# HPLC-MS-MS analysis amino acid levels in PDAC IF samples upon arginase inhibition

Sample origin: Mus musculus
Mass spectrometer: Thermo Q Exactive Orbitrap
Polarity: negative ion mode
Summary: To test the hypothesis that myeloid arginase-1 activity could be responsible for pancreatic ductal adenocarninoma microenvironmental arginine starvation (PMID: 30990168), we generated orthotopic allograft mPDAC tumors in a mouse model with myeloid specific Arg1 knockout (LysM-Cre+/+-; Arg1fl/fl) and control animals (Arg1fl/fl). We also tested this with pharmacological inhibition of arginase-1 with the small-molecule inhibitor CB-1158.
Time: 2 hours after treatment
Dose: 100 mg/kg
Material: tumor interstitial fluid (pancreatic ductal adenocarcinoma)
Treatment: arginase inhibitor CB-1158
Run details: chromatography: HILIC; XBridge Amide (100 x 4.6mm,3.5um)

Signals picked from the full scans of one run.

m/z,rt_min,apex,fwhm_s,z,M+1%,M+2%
226.0707,7.94,6.5e4,7,-,-,-
163.0403,7.94,6.4e4,11,-,-,-
192.0980,7.94,6.4e4,9,-,-,-
126.0560,7.94,5.8e4,17,-,-,-
172.0704,7.94,5.1e4,7,-,-,-
136.9912,7.94,4.6e4,14,-,-,-
89.1127,7.97,7.2e5,11,-,-,-
89.0351,7.97,5.7e5,6,-,-,-
79.9571,7.97,5.0e5,9,-,-,-
361.0924,7.97,4.6e5,9,-,-,-
352.1220,7.97,2.9e5,16,-,-,-
181.9660,7.97,1.1e5,9,-,-,-
212.0596,7.97,1.0e5,7,-,-,-
252.1452,7.97,6.1e4,6,-,-,-
89.0547,7.99,3.2e5,10,-,-,-
123.9583,7.99,2.7e5,13,-,-,-
124.0402,7.99,2.2e5,30,-,-,-
196.0727,7.99,1.9e5,10,-,-,-
297.9728,7.99,1.5e5,7,-,-,-
242.0516,7.99,8.4e4,6,-,-,-
130.0591,7.99,7.5e4,27,-,-,-
66.0178,7.99,4.1e4,26,-,-,-
89.0022,8.01,7.7e5,19,-,-,-
173.0568,8.01,3.4e5,10,-,-,-
89.0484,8.01,2.9e5,11,-,-,-
132.0303,8.01,1.2e5,16,-,-,-
166.0292,8.01,1.1e5,13,-,-,-
304.0342,8.01,8.6e4,11,-,-,-
251.9948,8.01,8.0e4,17,-,-,-
229.0485,8.01,7.2e4,8,-,-,-
185.0821,8.01,6.2e4,29,-,-,-
272.9996,8.01,6.1e4,13,-,-,-
350.1096,8.01,4.9e4,7,-,-,-
271.0038,8.04,7.4e5,16,-,-,-
89.4172,8.04,5.6e5,10,-,-,-
88.6345,8.04,5.6e5,10,-,-,-
221.9843,8.04,5.3e5,19,-,-,-
163.0612,8.04,2.8e5,40,-,-,-
281.9966,8.04,2.4e5,16,-,-,-
124.2943,8.04,1.9e5,11,-,-,-
